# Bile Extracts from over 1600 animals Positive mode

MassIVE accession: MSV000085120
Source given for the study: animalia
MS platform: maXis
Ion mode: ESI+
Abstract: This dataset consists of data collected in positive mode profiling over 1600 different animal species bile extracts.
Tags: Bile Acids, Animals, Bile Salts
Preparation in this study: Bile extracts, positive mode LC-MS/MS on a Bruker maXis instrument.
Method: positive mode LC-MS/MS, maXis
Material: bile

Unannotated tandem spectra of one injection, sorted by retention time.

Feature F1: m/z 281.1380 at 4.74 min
mz=109.087 int=24
mz=131.090 int=28
mz=149.024 int=76
mz=201.050 int=112
mz=212.145 int=20
mz=219.009 int=48
mz=219.058 int=727
mz=220.060 int=77
mz=222.093 int=231
mz=223.090 int=37
mz=278.991 int=20
mz=279.091 int=999

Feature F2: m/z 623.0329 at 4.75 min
mz=269.940 int=51
mz=289.945 int=79
mz=291.939 int=47
mz=331.954 int=100
mz=351.959 int=82
mz=353.953 int=55
mz=393.970 int=219
mz=413.975 int=133
mz=415.972 int=143
mz=455.988 int=192
mz=457.984 int=67
mz=475.994 int=227
mz=477.989 int=380
mz=478.987 int=51
mz=540.005 int=999
mz=541.008 int=123
mz=558.016 int=340
mz=623.030 int=931

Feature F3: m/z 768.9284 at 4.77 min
mz=321.259 int=28
mz=339.272 int=84
mz=464.281 int=999
mz=465.278 int=257
mz=466.230 int=25
mz=466.279 int=78
mz=482.294 int=162
mz=484.292 int=25
mz=486.276 int=29
mz=500.306 int=72
mz=501.305 int=42
mz=502.213 int=40
mz=504.272 int=80
mz=522.284 int=229
mz=523.289 int=53
mz=538.254 int=37
mz=544.269 int=87
mz=545.272 int=28

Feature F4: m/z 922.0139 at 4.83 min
mz=184.080 int=24
mz=229.200 int=28
mz=335.126 int=22
mz=355.269 int=23
mz=397.278 int=25
mz=421.215 int=36
mz=425.194 int=22
mz=464.280 int=156
mz=465.292 int=49
mz=482.287 int=26
mz=504.239 int=20
mz=504.277 int=27
mz=522.244 int=25
mz=522.293 int=26
mz=544.262 int=31
mz=789.982 int=48
mz=804.381 int=23
mz=922.011 int=999

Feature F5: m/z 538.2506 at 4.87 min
mz=104.107 int=129
mz=109.104 int=45
mz=148.006 int=54
mz=184.029 int=54
mz=184.073 int=952
mz=185.079 int=95
mz=229.149 int=36
mz=258.105 int=50
mz=359.227 int=38
mz=396.239 int=115
mz=397.208 int=54
mz=413.282 int=55
mz=502.225 int=82
mz=503.231 int=53
mz=520.231 int=195
mz=521.244 int=114
mz=536.222 int=43
mz=538.248 int=999

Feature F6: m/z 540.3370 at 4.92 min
mz=104.106 int=97
mz=126.025 int=72
mz=145.097 int=87
mz=159.122 int=92
mz=184.074 int=999
mz=185.081 int=108
mz=199.141 int=55
mz=227.181 int=84
mz=250.116 int=55
mz=253.191 int=73
mz=255.202 int=85
mz=379.295 int=114
mz=396.237 int=70
mz=502.225 int=71
mz=504.312 int=205
mz=505.310 int=57
mz=520.239 int=193
mz=538.254 int=544

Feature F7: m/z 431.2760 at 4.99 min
mz=133.102 int=28
mz=136.067 int=26
mz=137.031 int=29
mz=137.050 int=52
mz=161.136 int=27
mz=184.076 int=28
mz=197.124 int=24
mz=199.154 int=28
mz=227.181 int=25
mz=229.184 int=27
mz=245.063 int=30
mz=273.176 int=26
mz=311.124 int=29
mz=317.187 int=26
mz=331.219 int=26
mz=402.233 int=25
mz=429.270 int=33
mz=431.274 int=999

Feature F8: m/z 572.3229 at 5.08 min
mz=104.108 int=156
mz=121.100 int=183
mz=126.022 int=300
mz=147.114 int=109
mz=184.076 int=999
mz=185.074 int=217
mz=208.065 int=248
mz=211.149 int=223
mz=213.159 int=134
mz=215.178 int=136
mz=229.164 int=300
mz=229.196 int=189
mz=243.175 int=156
mz=321.254 int=244
mz=339.272 int=194
mz=340.262 int=198
mz=464.285 int=742
mz=465.284 int=308

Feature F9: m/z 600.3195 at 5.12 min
mz=126.024 int=290
mz=147.118 int=157
mz=175.150 int=152
mz=184.070 int=167
mz=203.144 int=159
mz=208.059 int=108
mz=215.181 int=158
mz=229.157 int=133
mz=229.184 int=116
mz=243.208 int=100
mz=321.254 int=107
mz=339.267 int=236
mz=340.277 int=104
mz=368.189 int=141
mz=464.232 int=178
mz=464.283 int=999
mz=465.286 int=278
mz=466.285 int=127

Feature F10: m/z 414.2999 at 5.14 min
mz=105.073 int=46
mz=133.097 int=55
mz=135.006 int=43
mz=143.086 int=44
mz=147.105 int=42
mz=161.102 int=38
mz=175.135 int=41
mz=189.159 int=50
mz=195.076 int=42
mz=201.159 int=61
mz=203.147 int=44
mz=205.164 int=37
mz=215.174 int=43
mz=339.263 int=36
mz=411.249 int=93
mz=412.214 int=75
mz=412.256 int=261
mz=414.294 int=999

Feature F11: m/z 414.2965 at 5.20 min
mz=123.108 int=14
mz=148.119 int=17
mz=162.024 int=15
mz=184.075 int=18
mz=187.157 int=21
mz=199.146 int=16
mz=207.143 int=16
mz=253.181 int=28
mz=283.169 int=16
mz=337.193 int=23
mz=357.232 int=21
mz=357.267 int=15
mz=370.256 int=16
mz=377.228 int=20
mz=399.280 int=18
mz=412.254 int=42
mz=412.292 int=28
mz=414.298 int=999

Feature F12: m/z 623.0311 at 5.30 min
mz=269.939 int=64
mz=287.947 int=60
mz=289.941 int=78
mz=331.952 int=154
mz=351.958 int=110
mz=353.953 int=59
mz=373.963 int=60
mz=393.969 int=226
mz=413.973 int=140
mz=415.972 int=151
mz=455.986 int=210
mz=457.991 int=59
mz=475.990 int=264
mz=477.990 int=342
mz=540.005 int=999
mz=541.005 int=133
mz=558.017 int=314
mz=623.031 int=881

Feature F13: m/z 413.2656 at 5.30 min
mz=133.097 int=51
mz=149.133 int=84
mz=163.002 int=55
mz=184.073 int=51
mz=193.126 int=58
mz=216.974 int=54
mz=231.179 int=65
mz=252.187 int=49
mz=261.216 int=51
mz=269.070 int=49
mz=284.149 int=54
mz=337.176 int=66
mz=337.209 int=105
mz=355.219 int=57
mz=371.196 int=59
mz=375.217 int=56
mz=411.261 int=52
mz=413.262 int=999

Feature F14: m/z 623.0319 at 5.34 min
mz=269.938 int=77
mz=287.945 int=64
mz=289.937 int=79
mz=331.951 int=118
mz=333.950 int=65
mz=351.957 int=75
mz=393.971 int=234
mz=413.976 int=154
mz=415.971 int=127
mz=455.984 int=180
mz=457.984 int=81
mz=475.993 int=237
mz=477.988 int=418
mz=539.891 int=57
mz=540.006 int=999
mz=541.014 int=138
mz=558.015 int=348
mz=623.033 int=969

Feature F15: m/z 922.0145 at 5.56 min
mz=104.104 int=115
mz=146.985 int=66
mz=184.079 int=82
mz=301.131 int=43
mz=339.274 int=45
mz=343.135 int=40
mz=421.208 int=70
mz=428.314 int=35
mz=457.223 int=134
mz=482.243 int=38
mz=494.330 int=52
mz=504.296 int=35
mz=516.306 int=220
mz=517.259 int=35
mz=544.273 int=49
mz=548.269 int=37
mz=789.982 int=41
mz=922.008 int=999

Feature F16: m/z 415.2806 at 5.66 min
mz=121.089 int=33
mz=184.041 int=42
mz=184.074 int=41
mz=185.126 int=31
mz=195.138 int=65
mz=201.159 int=56
mz=215.186 int=36
mz=241.081 int=58
mz=255.206 int=38
mz=275.201 int=30
mz=277.212 int=41
mz=337.197 int=59
mz=339.248 int=32
mz=357.237 int=41
mz=357.272 int=75
mz=413.246 int=65
mz=413.282 int=74
mz=415.276 int=999

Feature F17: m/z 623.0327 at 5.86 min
mz=289.944 int=69
mz=290.925 int=57
mz=331.954 int=113
mz=351.961 int=87
mz=393.968 int=200
mz=413.972 int=175
mz=415.970 int=146
mz=455.987 int=173
mz=475.995 int=218
mz=477.928 int=64
mz=477.992 int=392
mz=478.996 int=55
mz=494.003 int=56
mz=540.004 int=972
mz=541.004 int=115
mz=558.018 int=279
mz=559.016 int=57
mz=623.031 int=999

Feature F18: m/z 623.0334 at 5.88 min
mz=287.942 int=57
mz=289.949 int=97
mz=331.946 int=80
mz=351.952 int=62
mz=393.969 int=282
mz=395.963 int=83
mz=411.973 int=49
mz=413.975 int=191
mz=415.972 int=137
mz=455.989 int=247
mz=457.981 int=76
mz=475.996 int=339
mz=477.988 int=454
mz=478.987 int=73
mz=540.004 int=999
mz=541.009 int=168
mz=558.016 int=302
mz=623.030 int=952

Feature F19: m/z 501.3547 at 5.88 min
mz=104.109 int=203
mz=105.111 int=35
mz=106.111 int=30
mz=124.999 int=48
mz=126.001 int=24
mz=184.073 int=999
mz=185.076 int=503
mz=186.079 int=317
mz=187.078 int=40
mz=314.275 int=35
mz=315.275 int=29
mz=441.328 int=133
mz=442.341 int=50
mz=443.342 int=21
mz=464.285 int=36
mz=480.322 int=27
mz=498.336 int=69
mz=501.354 int=134

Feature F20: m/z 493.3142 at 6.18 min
mz=104.106 int=21
mz=127.037 int=18
mz=155.071 int=9
mz=171.069 int=13
mz=183.096 int=6
mz=184.075 int=122
mz=188.066 int=5
mz=199.098 int=6
mz=243.116 int=13
mz=259.116 int=6
mz=260.123 int=7
mz=313.270 int=11
mz=381.189 int=13
mz=493.310 int=999

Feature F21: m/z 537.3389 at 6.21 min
mz=104.106 int=56
mz=124.999 int=105
mz=127.041 int=53
mz=132.024 int=52
mz=140.067 int=81
mz=173.121 int=53
mz=184.071 int=893
mz=185.079 int=75
mz=199.019 int=53
mz=239.119 int=54
mz=241.073 int=64
mz=242.091 int=61
mz=314.088 int=53
mz=396.191 int=56
mz=411.241 int=52
mz=413.271 int=74
mz=524.176 int=62
mz=537.336 int=999

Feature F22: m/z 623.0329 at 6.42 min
mz=184.072 int=86
mz=289.940 int=80
mz=290.919 int=47
mz=331.955 int=108
mz=351.956 int=79
mz=393.969 int=176
mz=413.973 int=105
mz=415.976 int=97
mz=455.990 int=132
mz=457.970 int=52
mz=475.992 int=218
mz=477.988 int=332
mz=478.992 int=72
mz=540.007 int=780
mz=541.013 int=122
mz=558.019 int=373
mz=559.010 int=46
mz=623.031 int=999

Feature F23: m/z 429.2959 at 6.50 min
mz=109.101 int=19
mz=165.088 int=12
mz=181.088 int=11
mz=184.075 int=24
mz=241.194 int=13
mz=257.226 int=17
mz=273.133 int=12
mz=291.220 int=12
mz=302.148 int=11
mz=321.210 int=14
mz=339.222 int=24
mz=340.214 int=16
mz=357.253 int=11
mz=394.326 int=13
mz=395.300 int=11
mz=427.310 int=14
mz=427.355 int=12
mz=429.296 int=999

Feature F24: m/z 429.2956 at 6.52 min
mz=126.001 int=59
mz=147.002 int=46
mz=163.020 int=63
mz=178.971 int=48
mz=184.072 int=57
mz=187.153 int=53
mz=190.968 int=50
mz=192.001 int=48
mz=199.135 int=52
mz=201.164 int=64
mz=310.283 int=48
mz=336.172 int=76
mz=339.211 int=101
mz=345.142 int=50
mz=371.154 int=62
mz=427.328 int=51
mz=429.297 int=999

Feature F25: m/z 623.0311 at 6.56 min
mz=287.943 int=53
mz=289.949 int=75
mz=331.955 int=135
mz=333.952 int=53
mz=351.957 int=90
mz=393.964 int=221
mz=395.964 int=59
mz=413.977 int=110
mz=415.971 int=139
mz=455.987 int=156
mz=457.984 int=94
mz=475.994 int=199
mz=477.989 int=486
mz=478.994 int=62
mz=540.003 int=999
mz=541.001 int=93
mz=558.013 int=320
mz=623.031 int=799

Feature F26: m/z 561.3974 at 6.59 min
mz=108.074 int=36
mz=131.049 int=36
mz=146.981 int=52
mz=184.073 int=58
mz=256.216 int=30
mz=337.207 int=36
mz=501.303 int=68
mz=506.354 int=32
mz=561.399 int=999

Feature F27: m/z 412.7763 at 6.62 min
mz=124.999 int=50
mz=163.016 int=210
mz=184.057 int=73
mz=184.075 int=93
mz=185.083 int=56
mz=311.292 int=66
mz=319.197 int=154
mz=320.200 int=53
mz=337.146 int=73
mz=337.205 int=999
mz=338.209 int=188
mz=339.192 int=68
mz=339.212 int=107
mz=351.168 int=58
mz=351.204 int=59
mz=355.212 int=157
mz=361.209 int=50
mz=371.169 int=55

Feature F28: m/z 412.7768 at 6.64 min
mz=124.995 int=102
mz=163.021 int=267
mz=181.029 int=78
mz=184.073 int=89
mz=271.234 int=67
mz=319.186 int=198
mz=321.202 int=123
mz=337.124 int=70
mz=337.202 int=999
mz=338.212 int=272
mz=339.158 int=87
mz=339.210 int=149
mz=351.192 int=97
mz=355.206 int=206
mz=357.231 int=210
mz=359.250 int=115
mz=360.219 int=64
mz=360.246 int=89

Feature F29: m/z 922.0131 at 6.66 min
mz=103.074 int=62
mz=146.951 int=77
mz=146.987 int=236
mz=147.984 int=73
mz=184.051 int=61
mz=184.073 int=107
mz=301.144 int=152
mz=325.003 int=79
mz=337.281 int=68
mz=603.530 int=88
mz=625.501 int=153
mz=749.482 int=69
mz=782.555 int=86
mz=789.996 int=102
mz=808.584 int=213
mz=809.594 int=95
mz=810.564 int=69
mz=922.016 int=999

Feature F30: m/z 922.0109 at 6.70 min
mz=132.073 int=54
mz=146.984 int=134
mz=184.070 int=204
mz=204.087 int=60
mz=217.083 int=60
mz=295.046 int=60
mz=301.115 int=55
mz=301.149 int=93
mz=345.108 int=58
mz=599.516 int=55
mz=625.509 int=74
mz=626.525 int=99
mz=749.505 int=118
mz=750.526 int=96
mz=783.568 int=74
mz=808.597 int=134
mz=809.573 int=57
mz=922.017 int=999

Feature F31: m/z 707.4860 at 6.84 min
mz=124.998 int=34
mz=135.003 int=53
mz=145.106 int=29
mz=146.980 int=50
mz=184.074 int=834
mz=185.068 int=87
mz=186.069 int=29
mz=295.225 int=39
mz=301.145 int=35
mz=321.142 int=27
mz=337.196 int=32
mz=419.255 int=28
mz=421.226 int=33
mz=425.213 int=113
mz=451.190 int=26
mz=465.235 int=27
mz=506.369 int=38
mz=707.490 int=999

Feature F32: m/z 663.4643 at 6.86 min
mz=111.048 int=28
mz=184.073 int=73
mz=273.084 int=33
mz=333.236 int=41
mz=339.193 int=29
mz=351.235 int=40
mz=355.220 int=132
mz=356.232 int=24
mz=395.287 int=25
mz=426.151 int=26
mz=535.215 int=25
mz=622.044 int=34
mz=660.392 int=28
mz=661.352 int=33
mz=663.466 int=999

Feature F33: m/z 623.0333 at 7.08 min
mz=287.947 int=77
mz=311.953 int=74
mz=331.949 int=132
mz=351.955 int=91
mz=353.959 int=67
mz=373.962 int=86
mz=393.969 int=317
mz=395.963 int=103
mz=413.974 int=139
mz=415.972 int=95
mz=455.984 int=202
mz=457.971 int=74
mz=475.994 int=244
mz=477.988 int=444
mz=540.010 int=999
mz=541.008 int=88
mz=558.015 int=330
mz=623.030 int=983

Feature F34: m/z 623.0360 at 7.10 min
mz=125.991 int=93
mz=289.945 int=83
mz=290.926 int=60
mz=331.954 int=116
mz=333.938 int=60
mz=351.955 int=145
mz=393.972 int=207
mz=395.965 int=67
mz=413.975 int=137
mz=415.977 int=137
mz=455.988 int=193
mz=475.996 int=182
mz=477.986 int=330
mz=539.901 int=83
mz=540.007 int=999
mz=541.004 int=114
mz=558.012 int=339
mz=623.032 int=953

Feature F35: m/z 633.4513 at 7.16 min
mz=179.032 int=21
mz=184.075 int=62
mz=184.184 int=20
mz=211.142 int=23
mz=242.021 int=20
mz=264.272 int=27
mz=301.118 int=25
mz=301.145 int=28
mz=302.141 int=26
mz=325.205 int=28
mz=330.183 int=29
mz=337.208 int=32
mz=365.267 int=38
mz=400.680 int=20
mz=451.269 int=22
mz=456.244 int=25
mz=630.402 int=23
mz=633.452 int=999

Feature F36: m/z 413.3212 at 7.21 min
mz=125.001 int=11
mz=155.136 int=6
mz=163.017 int=27
mz=181.021 int=7
mz=184.072 int=23
mz=216.975 int=9
mz=217.107 int=22
mz=319.173 int=19
mz=335.169 int=7
mz=337.205 int=106
mz=338.210 int=25
mz=339.227 int=20
mz=355.213 int=21
mz=356.228 int=7
mz=357.236 int=7
mz=360.216 int=8
mz=360.252 int=8
mz=413.321 int=999

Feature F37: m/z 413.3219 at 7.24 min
mz=105.064 int=10
mz=124.996 int=11
mz=147.110 int=11
mz=163.011 int=27
mz=165.009 int=13
mz=184.075 int=22
mz=185.060 int=10
mz=216.981 int=12
mz=217.112 int=24
mz=319.188 int=18
mz=337.204 int=121
mz=338.210 int=23
mz=339.211 int=32
mz=341.190 int=17
mz=355.214 int=16
mz=359.248 int=27
mz=360.241 int=10
mz=413.320 int=999

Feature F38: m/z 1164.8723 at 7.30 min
mz=146.981 int=96
mz=184.075 int=135
mz=603.523 int=30
mz=625.512 int=105
mz=626.519 int=66
mz=749.510 int=233
mz=750.446 int=34
mz=750.511 int=75
mz=751.516 int=43
mz=782.531 int=30
mz=782.580 int=40
mz=783.572 int=34
mz=796.583 int=26
mz=808.582 int=999
mz=809.432 int=33
mz=809.587 int=555
mz=810.595 int=114
mz=811.593 int=28

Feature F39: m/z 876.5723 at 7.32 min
mz=146.950 int=122
mz=146.982 int=829
mz=184.073 int=435
mz=603.541 int=154
mz=625.500 int=303
mz=626.477 int=115
mz=626.523 int=220
mz=749.416 int=110
mz=749.506 int=311
mz=750.422 int=91
mz=750.460 int=143
mz=750.524 int=130
mz=808.470 int=124
mz=808.587 int=999
mz=809.437 int=100
mz=809.507 int=91
mz=809.572 int=305
mz=810.573 int=150

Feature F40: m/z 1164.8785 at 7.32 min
mz=146.981 int=115
mz=184.072 int=634
mz=625.485 int=145
mz=749.511 int=365
mz=750.468 int=57
mz=750.521 int=162
mz=760.595 int=65
mz=782.573 int=176
mz=783.587 int=61
mz=796.600 int=70
mz=806.559 int=83
mz=808.466 int=149
mz=808.583 int=999
mz=809.416 int=65
mz=809.468 int=61
mz=809.589 int=562
mz=810.546 int=96
mz=810.589 int=161

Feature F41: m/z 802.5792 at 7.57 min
mz=146.982 int=126
mz=184.073 int=999
mz=185.075 int=56
mz=198.089 int=23
mz=502.316 int=22
mz=504.338 int=25
mz=621.479 int=26
mz=625.515 int=44
mz=626.525 int=22
mz=737.510 int=29
mz=745.480 int=23
mz=747.486 int=27
mz=749.460 int=26
mz=749.504 int=47
mz=796.577 int=44
mz=797.594 int=45
mz=798.605 int=41
mz=800.596 int=36

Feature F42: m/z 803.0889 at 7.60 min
mz=146.983 int=189
mz=184.073 int=999
mz=185.075 int=50
mz=502.330 int=25
mz=603.532 int=42
mz=613.520 int=34
mz=621.484 int=44
mz=623.505 int=42
mz=625.504 int=75
mz=737.519 int=23
mz=745.481 int=51
mz=746.478 int=24
mz=747.485 int=40
mz=749.433 int=30
mz=749.514 int=109
mz=750.513 int=29
mz=796.576 int=69
mz=797.589 int=36

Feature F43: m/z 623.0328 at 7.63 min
mz=204.972 int=69
mz=269.938 int=78
mz=274.932 int=71
mz=287.952 int=89
mz=289.946 int=100
mz=331.955 int=149
mz=351.953 int=74
mz=393.972 int=277
mz=413.975 int=168
mz=415.973 int=198
mz=455.981 int=170
mz=457.978 int=85
mz=475.992 int=336
mz=477.986 int=386
mz=540.003 int=961
mz=541.004 int=194
mz=558.019 int=429
mz=623.033 int=999

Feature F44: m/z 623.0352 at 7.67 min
mz=287.949 int=80
mz=289.945 int=141
mz=291.932 int=98
mz=311.948 int=87
mz=331.954 int=168
mz=351.968 int=131
mz=393.914 int=78
mz=393.965 int=319
mz=413.976 int=195
mz=415.971 int=245
mz=455.989 int=216
mz=457.984 int=112
mz=475.990 int=208
mz=477.992 int=336
mz=540.000 int=968
mz=541.015 int=101
mz=558.021 int=322
mz=623.029 int=999

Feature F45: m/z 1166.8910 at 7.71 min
mz=146.982 int=102
mz=184.074 int=187
mz=603.529 int=33
mz=625.516 int=115
mz=626.519 int=48
mz=749.509 int=287
mz=750.504 int=106
mz=751.515 int=41
mz=780.530 int=24
mz=782.569 int=67
mz=783.571 int=38
mz=796.572 int=40
mz=808.364 int=26
mz=808.581 int=999
mz=809.388 int=26
mz=809.582 int=575
mz=810.590 int=158
mz=811.589 int=31

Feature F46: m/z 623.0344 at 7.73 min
mz=269.941 int=72
mz=289.940 int=83
mz=291.937 int=71
mz=331.957 int=144
mz=351.957 int=105
mz=373.960 int=69
mz=393.938 int=70
mz=393.972 int=217
mz=413.983 int=124
mz=415.969 int=174
mz=455.990 int=242
mz=475.993 int=192
mz=477.991 int=395
mz=478.976 int=71
mz=540.008 int=999
mz=541.012 int=146
mz=558.016 int=349
mz=623.032 int=935

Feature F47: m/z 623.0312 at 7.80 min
mz=204.978 int=112
mz=245.939 int=98
mz=311.945 int=80
mz=331.954 int=102
mz=351.965 int=176
mz=393.968 int=343
mz=413.986 int=136
mz=415.966 int=133
mz=455.992 int=176
mz=457.975 int=96
mz=475.989 int=303
mz=477.990 int=549
mz=539.911 int=108
mz=540.002 int=999
mz=541.006 int=134
mz=542.017 int=76
mz=558.016 int=500
mz=623.034 int=987

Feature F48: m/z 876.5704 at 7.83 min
mz=146.943 int=79
mz=146.981 int=758
mz=184.071 int=337
mz=603.539 int=222
mz=604.534 int=134
mz=605.524 int=89
mz=625.517 int=650
mz=626.523 int=299
mz=627.535 int=97
mz=723.502 int=65
mz=749.509 int=586
mz=750.514 int=329
mz=808.450 int=71
mz=808.589 int=999
mz=809.403 int=80
mz=809.586 int=417
mz=810.586 int=183
mz=811.570 int=66

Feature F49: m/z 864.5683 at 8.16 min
mz=146.982 int=999
mz=184.075 int=198
mz=207.999 int=73
mz=591.544 int=179
mz=603.533 int=103
mz=613.520 int=336
mz=614.514 int=203
mz=625.513 int=127
mz=737.454 int=180
mz=737.507 int=343
mz=738.499 int=195
mz=739.521 int=71
mz=749.501 int=104
mz=796.471 int=140
mz=796.582 int=774
mz=797.577 int=281
mz=798.591 int=126
mz=808.582 int=248

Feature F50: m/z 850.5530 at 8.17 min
mz=146.982 int=999
mz=184.068 int=425
mz=577.522 int=187
mz=597.484 int=103
mz=598.483 int=84
mz=599.495 int=275
mz=600.497 int=240
mz=721.489 int=148
mz=723.462 int=190
mz=723.505 int=362
mz=724.473 int=143
mz=724.502 int=180
mz=780.567 int=167
mz=781.557 int=153
mz=782.473 int=87
mz=782.558 int=754
mz=783.561 int=313
mz=796.575 int=87

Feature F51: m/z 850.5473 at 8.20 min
mz=146.981 int=899
mz=184.071 int=542
mz=577.476 int=124
mz=577.521 int=195
mz=598.495 int=119
mz=599.484 int=272
mz=600.489 int=244
mz=721.499 int=110
mz=722.477 int=121
mz=723.409 int=109
mz=723.497 int=434
mz=724.497 int=238
mz=725.505 int=110
mz=780.506 int=96
mz=780.567 int=138
mz=782.569 int=999
mz=783.564 int=359
mz=796.593 int=138

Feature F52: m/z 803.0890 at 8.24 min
mz=146.982 int=123
mz=184.073 int=999
mz=185.077 int=58
mz=186.073 int=20
mz=413.265 int=52
mz=603.536 int=24
mz=613.519 int=24
mz=625.515 int=47
mz=737.508 int=37
mz=747.487 int=29
mz=749.508 int=74
mz=796.578 int=91
mz=797.580 int=53
mz=800.603 int=29

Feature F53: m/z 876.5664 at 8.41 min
mz=146.979 int=999
mz=184.076 int=150
mz=263.233 int=81
mz=268.012 int=80
mz=284.001 int=127
mz=603.428 int=98
mz=603.531 int=208
mz=625.409 int=93
mz=625.510 int=422
mz=626.523 int=232
mz=749.506 int=602
mz=750.504 int=205
mz=796.613 int=81
mz=807.547 int=72
mz=808.575 int=810
mz=809.401 int=75
mz=809.577 int=333
mz=810.584 int=98

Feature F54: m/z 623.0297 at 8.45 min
mz=125.992 int=111
mz=289.935 int=114
mz=331.955 int=136
mz=351.961 int=139
mz=373.956 int=109
mz=393.968 int=268
mz=395.966 int=93
mz=413.981 int=213
mz=415.958 int=111
mz=455.993 int=164
mz=475.994 int=237
mz=477.984 int=426
mz=478.983 int=86
mz=540.006 int=999
mz=541.004 int=160
mz=557.962 int=97
mz=558.020 int=309
mz=623.032 int=928

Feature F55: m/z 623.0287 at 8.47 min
mz=269.938 int=95
mz=270.976 int=85
mz=289.941 int=103
mz=331.952 int=174
mz=333.949 int=84
mz=351.956 int=154
mz=393.975 int=271
mz=395.968 int=104
mz=413.973 int=112
mz=415.974 int=127
mz=455.986 int=199
mz=475.988 int=208
mz=477.981 int=421
mz=478.997 int=117
mz=540.003 int=999
mz=540.997 int=140
mz=558.016 int=431
mz=623.032 int=961

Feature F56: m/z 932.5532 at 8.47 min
mz=146.981 int=775
mz=184.073 int=135
mz=324.996 int=88
mz=329.088 int=134
mz=467.225 int=71
mz=591.535 int=106
mz=592.528 int=94
mz=613.510 int=432
mz=737.514 int=392
mz=738.481 int=117
mz=749.496 int=126
mz=782.550 int=71
mz=790.534 int=70
mz=796.459 int=166
mz=796.584 int=999
mz=797.577 int=460
mz=798.582 int=162
mz=808.572 int=279

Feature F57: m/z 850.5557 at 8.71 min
mz=146.981 int=999
mz=164.995 int=142
mz=184.075 int=293
mz=577.489 int=158
mz=599.507 int=461
mz=600.498 int=177
mz=721.463 int=102
mz=722.485 int=120
mz=723.502 int=308
mz=724.510 int=117
mz=725.473 int=112
mz=725.512 int=129
mz=782.571 int=598
mz=783.479 int=112
mz=783.567 int=298
mz=784.570 int=102
mz=790.512 int=104
mz=796.574 int=117

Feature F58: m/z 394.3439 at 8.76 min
mz=134.095 int=164
mz=135.096 int=18
mz=148.117 int=34
mz=169.113 int=19
mz=179.101 int=19
mz=184.049 int=26
mz=184.075 int=100
mz=262.245 int=18
mz=264.267 int=38
mz=322.256 int=50
mz=323.256 int=24
mz=392.262 int=19
mz=394.347 int=999

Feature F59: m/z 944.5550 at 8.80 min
mz=146.981 int=999
mz=184.071 int=271
mz=625.522 int=348
mz=626.524 int=131
mz=627.521 int=327
mz=749.487 int=279
mz=750.515 int=157
mz=751.509 int=329
mz=752.525 int=171
mz=796.572 int=96
mz=807.625 int=108
mz=808.513 int=168
mz=808.589 int=528
mz=809.587 int=352
mz=810.596 int=712
mz=811.482 int=93
mz=811.535 int=109
mz=811.596 int=150

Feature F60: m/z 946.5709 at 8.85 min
mz=146.983 int=628
mz=605.530 int=156
mz=605.570 int=104
mz=625.528 int=119
mz=627.410 int=67
mz=627.536 int=340
mz=628.477 int=69
mz=628.542 int=122
mz=749.475 int=72
mz=749.512 int=103
mz=750.483 int=78
mz=751.513 int=531
mz=752.541 int=168
mz=808.582 int=378
mz=809.565 int=125
mz=810.596 int=999
mz=811.603 int=383
mz=812.625 int=123

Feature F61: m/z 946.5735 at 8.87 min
mz=146.982 int=691
mz=605.542 int=199
mz=606.538 int=57
mz=625.512 int=128
mz=626.537 int=79
mz=627.531 int=313
mz=628.489 int=64
mz=628.543 int=105
mz=749.509 int=122
mz=751.528 int=430
mz=752.463 int=56
mz=752.522 int=200
mz=808.593 int=250
mz=809.582 int=67
mz=810.597 int=999
mz=811.608 int=375
mz=812.561 int=90
mz=812.605 int=133

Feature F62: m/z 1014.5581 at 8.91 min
mz=146.980 int=346
mz=184.069 int=102
mz=605.556 int=142
mz=625.523 int=92
mz=627.530 int=155
mz=628.548 int=72
mz=751.517 int=201
mz=752.525 int=192
mz=808.586 int=200
mz=809.538 int=64
mz=809.581 int=138
mz=810.437 int=93
mz=810.596 int=999
mz=811.444 int=92
mz=811.513 int=186
mz=811.599 int=505
mz=812.595 int=138
mz=878.594 int=92

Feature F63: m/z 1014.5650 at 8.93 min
mz=146.980 int=249
mz=164.995 int=42
mz=605.562 int=75
mz=627.526 int=117
mz=628.495 int=45
mz=628.545 int=92
mz=751.515 int=297
mz=752.427 int=43
mz=752.514 int=116
mz=753.533 int=58
mz=808.578 int=155
mz=809.534 int=49
mz=809.615 int=75
mz=810.474 int=121
mz=810.601 int=999
mz=811.475 int=46
mz=811.602 int=494
mz=812.582 int=96

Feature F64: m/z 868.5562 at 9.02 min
mz=146.981 int=696
mz=605.550 int=195
mz=606.563 int=89
mz=625.524 int=98
mz=627.530 int=407
mz=628.554 int=173
mz=737.526 int=88
mz=738.392 int=90
mz=738.512 int=113
mz=751.476 int=185
mz=751.519 int=537
mz=752.522 int=296
mz=797.566 int=150
mz=809.586 int=86
mz=810.521 int=177
mz=810.602 int=999
mz=811.591 int=318
mz=812.615 int=234

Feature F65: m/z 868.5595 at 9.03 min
mz=146.982 int=877
mz=591.529 int=91
mz=605.554 int=154
mz=606.533 int=116
mz=606.568 int=115
mz=625.495 int=85
mz=627.528 int=470
mz=628.509 int=195
mz=749.467 int=117
mz=751.530 int=430
mz=752.527 int=199
mz=753.538 int=110
mz=796.580 int=127
mz=808.606 int=146
mz=810.487 int=120
mz=810.596 int=999
mz=811.603 int=646
mz=812.593 int=143

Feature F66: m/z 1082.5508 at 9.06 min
mz=146.982 int=228
mz=605.541 int=53
mz=627.529 int=129
mz=628.533 int=48
mz=751.449 int=73
mz=751.524 int=290
mz=752.527 int=132
mz=753.523 int=44
mz=784.513 int=42
mz=784.583 int=39
mz=808.512 int=39
mz=808.579 int=136
mz=809.591 int=70
mz=810.398 int=56
mz=810.598 int=999
mz=811.603 int=403
mz=812.605 int=136
mz=878.585 int=64

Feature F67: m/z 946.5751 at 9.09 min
mz=146.983 int=577
mz=164.988 int=36
mz=605.553 int=180
mz=606.548 int=71
mz=625.513 int=40
mz=627.529 int=299
mz=628.535 int=161
mz=629.543 int=39
mz=749.524 int=44
mz=750.500 int=44
mz=751.522 int=373
mz=752.529 int=212
mz=753.553 int=41
mz=808.584 int=90
mz=810.598 int=999
mz=811.468 int=39
mz=811.604 int=503
mz=812.581 int=96

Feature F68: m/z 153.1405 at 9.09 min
mz=96.083 int=59
mz=97.075 int=47
mz=98.083 int=75
mz=109.082 int=41
mz=125.096 int=110
mz=153.142 int=999

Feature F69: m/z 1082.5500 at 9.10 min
mz=146.978 int=84
mz=627.467 int=36
mz=627.536 int=132
mz=751.516 int=215
mz=752.527 int=85
mz=753.500 int=42
mz=753.548 int=42
mz=782.532 int=32
mz=782.574 int=32
mz=808.590 int=113
mz=809.594 int=45
mz=810.410 int=45
mz=810.599 int=999
mz=811.405 int=53
mz=811.604 int=516
mz=812.572 int=94
mz=812.617 int=150
mz=878.569 int=59

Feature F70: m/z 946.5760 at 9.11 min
mz=146.982 int=693
mz=605.546 int=116
mz=606.560 int=38
mz=625.522 int=52
mz=627.531 int=320
mz=628.499 int=84
mz=628.534 int=83
mz=749.511 int=54
mz=751.517 int=523
mz=752.529 int=213
mz=753.554 int=32
mz=808.486 int=33
mz=808.539 int=34
mz=808.588 int=119
mz=809.590 int=43
mz=810.594 int=999
mz=811.600 int=470
mz=812.593 int=163

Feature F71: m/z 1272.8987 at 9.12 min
mz=184.072 int=54
mz=605.562 int=56
mz=751.453 int=80
mz=751.513 int=284
mz=752.523 int=210
mz=782.569 int=55
mz=784.579 int=70
mz=785.587 int=61
mz=796.581 int=74
mz=797.574 int=58
mz=808.581 int=116
mz=809.576 int=98
mz=810.247 int=66
mz=810.606 int=999
mz=811.596 int=679
mz=812.601 int=210
mz=813.588 int=74
mz=879.543 int=60

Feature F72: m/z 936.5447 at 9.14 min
mz=146.959 int=162
mz=146.983 int=999
mz=605.559 int=235
mz=613.480 int=76
mz=614.521 int=70
mz=627.530 int=421
mz=628.522 int=89
mz=751.519 int=509
mz=752.522 int=183
mz=753.534 int=102
mz=784.586 int=74
mz=796.590 int=132
mz=808.568 int=72
mz=810.594 int=708
mz=811.516 int=83
mz=811.599 int=446
mz=812.542 int=72
mz=812.602 int=72

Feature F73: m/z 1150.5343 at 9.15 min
mz=146.970 int=52
mz=184.076 int=54
mz=606.557 int=56
mz=625.501 int=42
mz=627.541 int=66
mz=749.509 int=59
mz=751.528 int=188
mz=752.538 int=57
mz=809.557 int=45
mz=810.412 int=70
mz=810.597 int=999
mz=811.484 int=44
mz=811.598 int=555
mz=812.604 int=146
mz=813.618 int=72
mz=878.447 int=49
mz=878.563 int=112
mz=879.612 int=54

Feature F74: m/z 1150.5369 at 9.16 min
mz=146.957 int=51
mz=146.980 int=129
mz=184.072 int=109
mz=627.530 int=108
mz=751.476 int=91
mz=751.531 int=125
mz=752.505 int=109
mz=785.577 int=60
mz=808.581 int=139
mz=810.367 int=97
mz=810.417 int=85
mz=810.486 int=150
mz=810.600 int=999
mz=811.494 int=105
mz=811.604 int=731
mz=812.612 int=171
mz=878.591 int=84
mz=879.596 int=73
